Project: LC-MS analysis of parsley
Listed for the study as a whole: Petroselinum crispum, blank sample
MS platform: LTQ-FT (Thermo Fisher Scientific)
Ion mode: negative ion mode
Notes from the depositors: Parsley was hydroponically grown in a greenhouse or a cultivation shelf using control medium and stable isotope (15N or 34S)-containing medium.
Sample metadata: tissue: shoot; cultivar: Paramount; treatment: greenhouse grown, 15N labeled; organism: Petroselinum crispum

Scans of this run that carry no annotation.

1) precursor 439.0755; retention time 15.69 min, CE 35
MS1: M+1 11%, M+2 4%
strong (>30%): 190.9870 334.3090 335.0368 421.0602
medium (5-30%): 228.9347 309.1580 341.0894 395.2699 403.1200 420.0835

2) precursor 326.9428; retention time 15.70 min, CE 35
strong (>30%): 191.0469

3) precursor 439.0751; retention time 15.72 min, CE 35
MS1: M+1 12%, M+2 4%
strong (>30%): 191.0872 334.3246 335.0934 420.9935
medium (5-30%): 231.0494 259.0910 316.9651 341.2064 402.8426 420.1462

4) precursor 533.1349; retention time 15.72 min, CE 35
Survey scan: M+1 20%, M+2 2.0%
strong (>30%): 191.1384 341.8406 435.9645
medium (5-30%): 192.1463 254.0863
weak (<5%): 171.0191 297.8624 442.0263 462.9000 516.2386

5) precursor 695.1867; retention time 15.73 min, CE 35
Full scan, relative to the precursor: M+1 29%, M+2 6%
strong (>30%): 353.1815 502.9948 590.9209
medium (5-30%): 490.9451 501.8220 676.7761

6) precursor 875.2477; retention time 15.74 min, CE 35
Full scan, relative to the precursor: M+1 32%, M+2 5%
strong (>30%): 571.1982 645.2791 683.3235
medium (5-30%): 776.8681

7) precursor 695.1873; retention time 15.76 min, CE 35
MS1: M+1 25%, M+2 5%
strong (>30%): 502.9582 631.0010
medium (5-30%): 353.0037 452.6544 501.9592

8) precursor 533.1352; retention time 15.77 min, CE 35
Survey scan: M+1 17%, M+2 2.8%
strong (>30%): 191.0550 341.8115 435.8841
medium (5-30%): 192.0018 237.9024 458.0244
weak (<5%): 392.1716 488.9271 515.5043 517.0909

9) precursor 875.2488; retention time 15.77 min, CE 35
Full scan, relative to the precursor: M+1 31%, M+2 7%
strong (>30%): 645.3749 777.5906

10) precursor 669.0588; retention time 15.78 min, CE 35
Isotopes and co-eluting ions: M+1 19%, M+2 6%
strong (>30%): 326.8967 476.8929
medium (5-30%): 191.0567 370.9655 458.9272 475.0184 493.0047
weak (<5%): 275.8056 413.0814 565.1093

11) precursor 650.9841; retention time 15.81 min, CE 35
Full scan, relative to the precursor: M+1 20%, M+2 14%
strong (>30%): 458.9426

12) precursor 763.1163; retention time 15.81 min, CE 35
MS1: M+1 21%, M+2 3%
strong (>30%): 403.9617 421.2269 422.2073 572.0648 674.6177 703.2266

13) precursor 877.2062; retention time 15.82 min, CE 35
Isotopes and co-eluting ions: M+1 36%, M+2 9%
strong (>30%): 647.1905 685.4739 779.2593
medium (5-30%): 684.2319 791.4835

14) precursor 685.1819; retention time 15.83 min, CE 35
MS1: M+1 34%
strong (>30%): 667.1655
medium (5-30%): 303.0235 321.1572 342.9804 345.1881 363.0323 521.1858 539.0847 581.2017 625.1168

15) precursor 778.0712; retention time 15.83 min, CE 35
strong (>30%): 586.0469 717.5457
medium (5-30%): 314.0634 395.1379 436.0066 451.9471 585.0833 645.0016

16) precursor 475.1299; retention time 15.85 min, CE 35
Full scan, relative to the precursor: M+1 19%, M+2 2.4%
strong (>30%): 413.0681 456.8621
medium (5-30%): 341.0472 370.9379 384.8219 394.8559 430.8290 438.7909
weak (<5%): 293.1975 368.8601

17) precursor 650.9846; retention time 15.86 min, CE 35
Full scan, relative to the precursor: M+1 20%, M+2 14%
strong (>30%): 459.0345

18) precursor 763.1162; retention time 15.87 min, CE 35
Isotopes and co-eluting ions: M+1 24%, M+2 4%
strong (>30%): 422.1405 666.1794 682.5038
medium (5-30%): 585.8836

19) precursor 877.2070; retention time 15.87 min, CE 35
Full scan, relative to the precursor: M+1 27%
strong (>30%): 534.7448 647.5584 684.9789 851.6833
medium (5-30%): 773.0062 779.2709

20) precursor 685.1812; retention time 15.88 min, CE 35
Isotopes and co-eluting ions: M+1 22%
strong (>30%): 667.1197
medium (5-30%): 303.1153 321.1972 343.0438 344.9987 521.0829 539.1102 581.1505 625.1551
weak (<5%): 363.0494

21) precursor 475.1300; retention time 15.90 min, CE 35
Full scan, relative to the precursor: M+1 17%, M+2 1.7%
strong (>30%): 413.0070 456.8723
medium (5-30%): 133.0142 341.1107 371.0859 385.0811 394.9153
weak (<5%): 368.7841 387.0083 438.5333

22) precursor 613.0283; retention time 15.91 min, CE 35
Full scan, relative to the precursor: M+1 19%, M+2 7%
strong (>30%): 421.1016
weak (<5%): 402.9771 515.3035

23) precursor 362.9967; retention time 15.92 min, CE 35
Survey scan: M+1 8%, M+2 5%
strong (>30%): 191.0216
medium (5-30%): 258.9815 345.1421
weak (<5%): 110.9494 132.9802 302.9106

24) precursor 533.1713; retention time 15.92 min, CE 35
strong (>30%): 191.0086
weak (<5%): 429.0505 435.0463 486.9538

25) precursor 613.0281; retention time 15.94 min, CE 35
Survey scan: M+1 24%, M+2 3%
strong (>30%): 421.0660
weak (<5%): 402.8053 595.1696

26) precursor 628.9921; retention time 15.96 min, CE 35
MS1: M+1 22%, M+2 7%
strong (>30%): 436.9608
medium (5-30%): 333.0837 571.9378 611.1443
weak (<5%): 228.9648 268.9025 285.0460 493.0974 549.2816 567.3276

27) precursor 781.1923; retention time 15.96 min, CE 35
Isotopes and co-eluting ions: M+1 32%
strong (>30%): 439.1202
medium (5-30%): 334.9528 403.8615 588.8922 589.7308 645.4326 683.1245
weak (<5%): 231.0961

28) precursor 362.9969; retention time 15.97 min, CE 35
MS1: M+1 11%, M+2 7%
strong (>30%): 191.0477
medium (5-30%): 259.0961 344.9600
weak (<5%): 110.9362 132.9739 302.9715

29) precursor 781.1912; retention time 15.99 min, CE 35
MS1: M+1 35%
strong (>30%): 439.0558
medium (5-30%): 290.6960 334.9747 394.9998 421.1455 437.0034 587.0286 588.8001 589.7837 645.2910

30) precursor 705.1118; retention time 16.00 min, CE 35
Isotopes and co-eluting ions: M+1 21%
strong (>30%): 363.0007 512.9174
medium (5-30%): 365.0887 571.0487 616.6809 641.1685 660.7906
weak (<5%): 259.0757 531.3154 676.7713

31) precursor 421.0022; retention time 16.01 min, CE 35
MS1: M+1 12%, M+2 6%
strong (>30%): 191.0511 192.0396
medium (5-30%): 318.1222 403.9769
weak (<5%): 402.9260

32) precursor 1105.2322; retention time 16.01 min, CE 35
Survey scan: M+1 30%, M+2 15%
strong (>30%): 570.6882 744.2054 762.7700 893.9736 1085.7318

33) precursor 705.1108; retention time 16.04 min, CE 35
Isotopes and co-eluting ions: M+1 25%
strong (>30%): 363.0972 513.0543
medium (5-30%): 259.0239 295.2633 512.4207 527.8970
weak (<5%): 416.8116 422.6850 494.8114 644.9156

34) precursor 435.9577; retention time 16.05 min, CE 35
strong (>30%): 333.0136 418.9811
medium (5-30%): 229.0150 315.0327
weak (<5%): 258.9823 303.0256 331.8517 392.2056 392.9675 401.0099

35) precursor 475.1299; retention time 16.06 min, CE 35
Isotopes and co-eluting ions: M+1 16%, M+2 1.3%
strong (>30%): 371.9088 457.9708
medium (5-30%): 341.7655 342.4185 368.9746 370.1725 387.9997 413.9706 430.5136 431.8588

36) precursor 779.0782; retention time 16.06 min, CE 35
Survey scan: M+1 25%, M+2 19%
strong (>30%): 379.1094 436.9948 513.0643 586.9485 737.3108
medium (5-30%): 625.1967 626.3647 644.7031 646.0917 719.3122

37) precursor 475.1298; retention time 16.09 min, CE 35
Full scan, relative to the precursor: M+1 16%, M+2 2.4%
strong (>30%): 341.9207 457.8995
medium (5-30%): 192.0167 326.0264 328.1996 370.0299 377.8885 414.0933 429.7232 431.7713

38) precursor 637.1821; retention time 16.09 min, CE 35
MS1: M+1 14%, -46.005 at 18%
strong (>30%): 295.2191 444.9981
medium (5-30%): 368.7547 401.0273 461.3115 503.1561 535.2896 605.1317 619.1544
weak (<5%): 569.5583

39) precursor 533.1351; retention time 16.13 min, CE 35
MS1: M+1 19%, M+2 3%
strong (>30%): 191.0738

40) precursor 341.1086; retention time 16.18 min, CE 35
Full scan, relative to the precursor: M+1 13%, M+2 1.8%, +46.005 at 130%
strong (>30%): 178.9640
medium (5-30%): 112.9991 118.9950 130.9624 143.0142 160.9871
weak (<5%): 100.8854 125.0210 149.0154 280.8540

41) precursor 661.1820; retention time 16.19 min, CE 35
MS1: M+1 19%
strong (>30%): 471.2688 629.2770
medium (5-30%): 513.2067 567.2392 585.2808 601.2334 611.1221 619.3844 642.7071 643.3098

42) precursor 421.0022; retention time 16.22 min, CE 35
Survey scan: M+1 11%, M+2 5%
strong (>30%): 191.0603
medium (5-30%): 402.9904
weak (<5%): 317.0532

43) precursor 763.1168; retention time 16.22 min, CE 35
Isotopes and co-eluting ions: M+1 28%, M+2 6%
strong (>30%): 341.0913 421.0479
medium (5-30%): 293.1897 376.9996 403.1668 467.3174 591.1988 641.4619 665.0201

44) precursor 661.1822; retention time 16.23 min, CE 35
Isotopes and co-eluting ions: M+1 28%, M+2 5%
strong (>30%): 471.2615 585.2172 629.2529
medium (5-30%): 453.1714 513.1752 567.2841 601.2903 619.3383 643.1326
weak (<5%): 411.1605

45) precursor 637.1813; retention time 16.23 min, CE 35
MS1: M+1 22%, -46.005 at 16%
strong (>30%): 445.2674 503.0834
medium (5-30%): 191.1822 293.3412 341.3297 383.4371 442.9875 447.0584 544.6307 572.8220

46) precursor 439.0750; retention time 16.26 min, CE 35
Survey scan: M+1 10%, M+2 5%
strong (>30%): 191.1262 305.1234 334.9406 420.8653
medium (5-30%): 231.1358 259.0051 341.1635 365.0443 375.1986 395.0191

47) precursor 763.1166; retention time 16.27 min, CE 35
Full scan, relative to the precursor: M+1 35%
strong (>30%): 421.0415
medium (5-30%): 340.9710 345.4085 358.8152 403.1058 586.9816 591.3399 666.1292

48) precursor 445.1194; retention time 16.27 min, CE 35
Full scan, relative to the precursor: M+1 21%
strong (>30%): 355.0066 426.8934
medium (5-30%): 311.0612 323.0721 341.1837 383.1779
weak (<5%): 303.3710 309.1379 357.2083

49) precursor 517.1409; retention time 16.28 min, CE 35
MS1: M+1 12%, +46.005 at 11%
strong (>30%): 175.0363 380.9915 383.0991
medium (5-30%): 220.9184 325.1124 343.2334 401.2852 469.0281 471.1425 499.1911

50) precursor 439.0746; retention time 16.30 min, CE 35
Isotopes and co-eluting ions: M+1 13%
strong (>30%): 305.0097 335.0168 421.0307
medium (5-30%): 190.9025 229.2631 246.8518 259.1315 341.0983 376.9536 403.0279

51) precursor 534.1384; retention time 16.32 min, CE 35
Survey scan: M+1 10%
strong (>30%): 190.9944 192.1033 435.8679
medium (5-30%): 313.8240 324.0151 341.8937 357.8299 399.7927 445.9960 505.6558

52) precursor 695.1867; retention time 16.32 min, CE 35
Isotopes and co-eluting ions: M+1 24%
strong (>30%): 319.0485 502.8516 561.3381

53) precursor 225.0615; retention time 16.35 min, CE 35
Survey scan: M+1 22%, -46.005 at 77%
strong (>30%): 178.9324
weak (<5%): 163.1157

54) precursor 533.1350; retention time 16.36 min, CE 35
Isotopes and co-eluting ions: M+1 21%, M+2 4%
strong (>30%): 191.0129 192.0144 341.8344 435.9984
medium (5-30%): 401.9125 445.9917 487.7966 503.9921
weak (<5%): 237.9115 498.3332

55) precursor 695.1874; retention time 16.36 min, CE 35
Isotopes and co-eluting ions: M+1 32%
strong (>30%): 352.9125 364.9438 560.9363 563.1747
medium (5-30%): 482.0330 519.2975 650.9334

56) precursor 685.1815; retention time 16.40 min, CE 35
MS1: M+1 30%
strong (>30%): 667.1277
medium (5-30%): 303.1142 321.1408 342.9243 345.1445 362.9879 521.1953 539.1565 581.1174 625.0744

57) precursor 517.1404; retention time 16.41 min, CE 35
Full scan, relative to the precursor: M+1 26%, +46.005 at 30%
strong (>30%): 175.0560 383.0191
medium (5-30%): 235.1909 319.2729 340.8616 343.0625 344.8814 419.2695 427.1478 499.0131

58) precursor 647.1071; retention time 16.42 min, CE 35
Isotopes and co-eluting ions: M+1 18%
strong (>30%): 305.0357 512.8364 586.1450 587.3002 605.2521
medium (5-30%): 202.9702 265.0644 415.0703 495.0775 615.2896

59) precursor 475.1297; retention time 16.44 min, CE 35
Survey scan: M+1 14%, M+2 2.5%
strong (>30%): 456.9599
medium (5-30%): 133.1393 319.1519 341.1513 359.0858 370.9730 385.4190 413.0735 415.2010 430.9802

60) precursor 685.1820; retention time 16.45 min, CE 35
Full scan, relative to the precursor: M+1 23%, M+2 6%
strong (>30%): 667.1880
medium (5-30%): 342.9299 344.9626 521.2089 538.8606 581.2372 625.1339
weak (<5%): 303.2121 320.9000 363.1496

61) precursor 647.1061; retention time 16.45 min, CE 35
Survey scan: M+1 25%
strong (>30%): 265.2982 305.0766 415.2887 586.4451 587.3394 605.2596 615.3898
medium (5-30%): 555.4281 558.8117 629.4377

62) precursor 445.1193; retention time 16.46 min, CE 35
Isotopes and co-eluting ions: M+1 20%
strong (>30%): 309.0856 383.0144 427.1183
medium (5-30%): 263.2983 268.9389 311.1351 341.0583 355.1238 372.6930 380.7664

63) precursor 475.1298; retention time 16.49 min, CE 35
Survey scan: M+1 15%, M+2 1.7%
strong (>30%): 341.1426 413.0005 456.9491
medium (5-30%): 133.0179 259.0120 355.1156 371.0477 385.1410 429.2221 457.7719

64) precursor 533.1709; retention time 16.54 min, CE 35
strong (>30%): 191.0012
weak (<5%): 357.1510 398.9026 434.9237

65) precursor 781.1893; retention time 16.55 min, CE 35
strong (>30%): 438.8799 609.3523 646.7454
medium (5-30%): 334.8530 505.6785 587.8821 683.3015

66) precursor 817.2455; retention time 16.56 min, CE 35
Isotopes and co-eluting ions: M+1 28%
strong (>30%): 476.9193 646.9709
medium (5-30%): 475.8918 642.9273 645.3058 647.6827 685.3789 758.8627

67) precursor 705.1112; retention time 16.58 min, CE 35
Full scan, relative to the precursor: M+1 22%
strong (>30%): 259.2009 361.3056 363.2696 438.9277 512.1562 513.0276 685.3793
medium (5-30%): 570.8143 632.0718 658.9747

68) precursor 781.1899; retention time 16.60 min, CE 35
strong (>30%): 438.6649 605.1007
medium (5-30%): 283.1057 439.4454 499.1595 575.0567 645.3165 646.9196 683.0652 762.9125

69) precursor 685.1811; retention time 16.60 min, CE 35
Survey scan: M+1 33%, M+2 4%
strong (>30%): 668.1400
medium (5-30%): 343.0735 363.1448 364.1285 508.2626 522.4284 559.6083 582.2986 625.6601 666.9721

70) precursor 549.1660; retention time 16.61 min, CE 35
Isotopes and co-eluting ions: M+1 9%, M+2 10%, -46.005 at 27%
strong (>30%): 503.2919
medium (5-30%): 207.0589 415.0034
weak (<5%): 325.0388 357.1235 372.0871 513.1918

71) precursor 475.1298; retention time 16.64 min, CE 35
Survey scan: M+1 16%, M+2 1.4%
strong (>30%): 386.3041 390.1289 458.0028
medium (5-30%): 284.0857 286.0618 341.1968 341.8344 371.8095 378.3610 432.2574

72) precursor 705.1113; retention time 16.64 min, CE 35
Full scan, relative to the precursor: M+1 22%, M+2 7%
strong (>30%): 362.8523
medium (5-30%): 258.8358 288.9622 405.7675 431.1223 512.9575 529.1904 570.7846 661.6281
weak (<5%): 614.4415

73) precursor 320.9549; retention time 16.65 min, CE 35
strong (>30%): 260.9984
medium (5-30%): 204.9746 303.0653
weak (<5%): 246.9661 275.1144 276.9700

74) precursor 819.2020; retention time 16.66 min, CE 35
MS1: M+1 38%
strong (>30%): 477.0391 647.2961
medium (5-30%): 684.8344 721.1195 772.6400
weak (<5%): 396.9784 596.9014

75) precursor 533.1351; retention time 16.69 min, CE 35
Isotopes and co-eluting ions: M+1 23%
strong (>30%): 191.0449
weak (<5%): 445.0252 456.3057 473.1209 515.2098

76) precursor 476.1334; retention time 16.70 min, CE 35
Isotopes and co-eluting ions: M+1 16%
strong (>30%): 341.8933 385.4768 458.1271
medium (5-30%): 191.0767 282.0109 296.0389 325.9565 330.2801 410.0965 429.6806

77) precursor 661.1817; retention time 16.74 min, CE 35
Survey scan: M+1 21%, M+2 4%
strong (>30%): 471.2548 585.3522 629.2723
medium (5-30%): 453.1574 513.1005 525.1655 567.2145 601.1411 619.3305 643.2287

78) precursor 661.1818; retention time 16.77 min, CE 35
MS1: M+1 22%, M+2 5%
strong (>30%): 471.2645 585.2104 629.1340
medium (5-30%): 453.3391 513.1378 567.1924 601.2565 619.2245 643.1006
weak (<5%): 611.1298

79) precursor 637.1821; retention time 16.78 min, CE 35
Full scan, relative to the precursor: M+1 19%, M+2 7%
strong (>30%): 295.3564 324.9767 386.9595 393.1508 443.3544 445.2216 538.8603
medium (5-30%): 503.1138 559.2300

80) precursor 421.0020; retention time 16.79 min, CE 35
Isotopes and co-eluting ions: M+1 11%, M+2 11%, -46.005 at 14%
strong (>30%): 191.0278
medium (5-30%): 287.0026 316.9012 403.2196
weak (<5%): 240.9780 375.1933

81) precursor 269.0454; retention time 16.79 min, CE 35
strong (>30%): 132.9950 223.0637 225.1068
medium (5-30%): 149.0159 151.0301 182.9972 197.0652 201.0902 227.0860 251.0093

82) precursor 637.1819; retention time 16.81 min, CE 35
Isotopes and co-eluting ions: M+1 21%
strong (>30%): 305.1650 460.8881 503.1962
medium (5-30%): 351.1505 464.9578 592.9232

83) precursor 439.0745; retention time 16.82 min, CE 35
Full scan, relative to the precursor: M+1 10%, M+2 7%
strong (>30%): 305.0201
medium (5-30%): 334.8294 421.0760
weak (<5%): 191.0723 244.8098 277.1545 321.1467 341.0583 373.0369 377.0588

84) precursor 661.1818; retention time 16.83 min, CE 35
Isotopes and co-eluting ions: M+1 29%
strong (>30%): 472.1344 630.2250
medium (5-30%): 471.1172 514.2852 528.2304 568.1508 586.1554 620.3084 629.1710 644.2326

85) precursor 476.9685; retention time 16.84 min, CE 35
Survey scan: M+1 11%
strong (>30%): 305.0109 342.8528
medium (5-30%): 414.7354 458.8200
weak (<5%): 133.9427 202.9452 248.9334 350.0788 378.9292 461.3863

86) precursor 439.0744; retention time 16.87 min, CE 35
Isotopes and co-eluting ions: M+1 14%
strong (>30%): 305.0920
medium (5-30%): 335.0640 421.0457
weak (<5%): 213.2594 379.0191

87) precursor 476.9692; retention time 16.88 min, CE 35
strong (>30%): 304.9989 342.9421
medium (5-30%): 373.0452 430.8824 458.9036
weak (<5%): 284.8413 292.9893 379.1713 388.9121 434.0548

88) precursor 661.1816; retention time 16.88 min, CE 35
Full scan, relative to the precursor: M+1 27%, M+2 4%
strong (>30%): 472.2608 630.1569
medium (5-30%): 411.4485 454.2711 471.1835 514.1658 586.3383 620.3653 629.0991 644.1981

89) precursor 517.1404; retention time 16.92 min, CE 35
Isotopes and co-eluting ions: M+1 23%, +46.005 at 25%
strong (>30%): 175.0171 383.0742
medium (5-30%): 284.9491 326.9885 344.9855 345.7975 363.3478 429.3207 437.2623 498.7438

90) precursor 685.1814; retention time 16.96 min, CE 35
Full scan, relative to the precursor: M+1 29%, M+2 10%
strong (>30%): 667.0749
medium (5-30%): 302.9723 342.9296 362.9330 521.0547 539.2128 581.2511 625.2901
weak (<5%): 321.0739 345.1627

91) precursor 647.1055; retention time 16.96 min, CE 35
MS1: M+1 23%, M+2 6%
strong (>30%): 305.0647 513.0756 586.0692 587.1837 605.2053 615.1675
medium (5-30%): 265.1851 397.2119 470.8474 567.9227

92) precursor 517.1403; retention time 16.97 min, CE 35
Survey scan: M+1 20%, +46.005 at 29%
strong (>30%): 173.0550 174.9893 382.9285
medium (5-30%): 203.0031 307.2091 338.9399 404.9753 452.8811 472.6777 499.0615

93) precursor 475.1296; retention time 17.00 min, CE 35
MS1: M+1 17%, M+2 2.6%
strong (>30%): 132.9922 412.9975 456.9357
medium (5-30%): 208.1833 253.1283 279.7744 299.0253 371.0301 431.8933 447.0557

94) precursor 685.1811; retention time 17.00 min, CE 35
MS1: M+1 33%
strong (>30%): 667.1323
medium (5-30%): 303.1543 343.0206 345.1036 363.0627 521.1517 539.2254 581.2574 625.0768
weak (<5%): 217.1003

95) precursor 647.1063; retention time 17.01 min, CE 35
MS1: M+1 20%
strong (>30%): 304.9876 415.3298 514.1098 586.2316 587.2079 605.3381 615.2391 629.0994
medium (5-30%): 265.1423 529.1882

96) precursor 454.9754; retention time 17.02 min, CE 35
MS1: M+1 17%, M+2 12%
strong (>30%): 321.0380
weak (<5%): 351.0187 383.1048 408.9671 411.1096 432.7760

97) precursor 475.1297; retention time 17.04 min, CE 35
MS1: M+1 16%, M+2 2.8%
strong (>30%): 132.8847 358.9668 370.9100 377.2266 456.8798
medium (5-30%): 327.0878 341.2718 413.1495 428.9479 455.1776

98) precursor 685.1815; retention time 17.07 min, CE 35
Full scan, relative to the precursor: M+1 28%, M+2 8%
strong (>30%): 582.2768 667.3655 668.1227
medium (5-30%): 342.9850 437.1858 521.2988 522.1568 538.8736 581.1728 626.3328

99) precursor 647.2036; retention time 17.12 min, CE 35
strong (>30%): 264.9414 305.1259 513.0975 587.2227 605.2545 615.1731
medium (5-30%): 397.2178 569.3416 573.2145 615.7795

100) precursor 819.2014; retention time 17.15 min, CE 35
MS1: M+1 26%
strong (>30%): 647.2452
medium (5-30%): 477.0115 509.0814 732.0828
weak (<5%): 331.0222 342.8562 645.4611 684.1907

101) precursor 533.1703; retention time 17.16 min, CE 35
strong (>30%): 191.1047
medium (5-30%): 397.2725
weak (<5%): 340.8922 398.9352 435.2311

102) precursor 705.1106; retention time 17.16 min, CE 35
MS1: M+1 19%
strong (>30%): 258.9862 345.0061 363.0897 571.0860 607.2264
medium (5-30%): 360.8685 570.2546

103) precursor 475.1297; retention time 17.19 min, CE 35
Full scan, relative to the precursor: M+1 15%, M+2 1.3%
strong (>30%): 341.9119 385.9585 457.8417
medium (5-30%): 304.1087 315.9814 342.9473 371.9955 402.9386 403.9911 442.3704

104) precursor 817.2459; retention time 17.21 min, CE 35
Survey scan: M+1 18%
strong (>30%): 477.0447 647.2047
medium (5-30%): 552.8428 721.1351 774.7431 783.3414

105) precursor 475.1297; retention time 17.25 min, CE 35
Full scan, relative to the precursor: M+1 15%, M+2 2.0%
strong (>30%): 133.9511 269.0727 325.3864 372.0958 377.9846
medium (5-30%): 296.3404 360.1554 430.0291 431.7905 458.1182

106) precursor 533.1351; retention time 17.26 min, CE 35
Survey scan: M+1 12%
strong (>30%): 191.0464
medium (5-30%): 399.2125
weak (<5%): 326.8196 357.1281 470.8826 487.3731 504.8582

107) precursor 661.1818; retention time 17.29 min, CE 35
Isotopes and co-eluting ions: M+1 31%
strong (>30%): 471.2208 585.1725 629.1492
medium (5-30%): 453.2137 495.1346 513.2766 567.2507 601.1905 619.2864 643.3480

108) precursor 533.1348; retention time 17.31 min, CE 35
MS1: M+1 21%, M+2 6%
strong (>30%): 191.1164
medium (5-30%): 356.9083 399.1133
weak (<5%): 343.0082

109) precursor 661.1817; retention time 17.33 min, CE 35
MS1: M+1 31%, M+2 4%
strong (>30%): 471.0984 585.1836 629.2134
medium (5-30%): 513.2371 567.2991 601.2206 619.3094 643.3174
weak (<5%): 411.1128 435.1418

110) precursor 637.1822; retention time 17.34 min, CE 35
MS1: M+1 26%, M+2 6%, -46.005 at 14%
strong (>30%): 295.0502 461.1725 590.7958
medium (5-30%): 488.9786 532.8950 538.8776 547.3264 548.9053 559.4318 618.8064

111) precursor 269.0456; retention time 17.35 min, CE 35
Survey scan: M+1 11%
strong (>30%): 133.0465 223.0880 225.1300
medium (5-30%): 148.9644 151.0569 183.0332 201.0408 208.9021 227.0983 250.9458

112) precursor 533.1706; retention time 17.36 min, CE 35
strong (>30%): 191.0067
medium (5-30%): 399.1279 515.0326
weak (<5%): 446.1218

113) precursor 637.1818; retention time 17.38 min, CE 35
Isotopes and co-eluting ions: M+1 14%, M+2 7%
strong (>30%): 295.1996 339.1423 349.3112 496.4520 591.0601
medium (5-30%): 342.8757 458.9149 500.8105 502.9039 503.5162

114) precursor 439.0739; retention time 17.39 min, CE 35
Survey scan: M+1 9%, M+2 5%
strong (>30%): 305.0403
medium (5-30%): 334.9109 341.3079 376.9497 421.2232
weak (<5%): 191.2243 203.1146 258.9303 379.0732 395.0968

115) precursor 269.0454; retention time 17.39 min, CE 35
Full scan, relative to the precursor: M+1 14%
strong (>30%): 132.9962 223.0982 225.0994
medium (5-30%): 148.9216 181.0999 183.0516 197.0851 201.1548 226.1693 251.0831

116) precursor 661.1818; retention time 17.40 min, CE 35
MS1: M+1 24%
strong (>30%): 471.2624 472.2607 586.2297 629.5885 630.3469 644.3033
medium (5-30%): 454.2300 568.3835 585.1786 620.0294

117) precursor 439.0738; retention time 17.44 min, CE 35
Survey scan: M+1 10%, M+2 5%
strong (>30%): 305.0834
medium (5-30%): 309.1734 310.2556 334.8580 376.9456 421.2400
weak (<5%): 191.1170 340.9500 386.3106 396.9076

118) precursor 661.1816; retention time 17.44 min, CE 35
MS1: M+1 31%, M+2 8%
strong (>30%): 471.1257 586.2701 630.2737
medium (5-30%): 472.3141 514.1126 567.9796 584.8758 602.4077 629.2226 644.1041
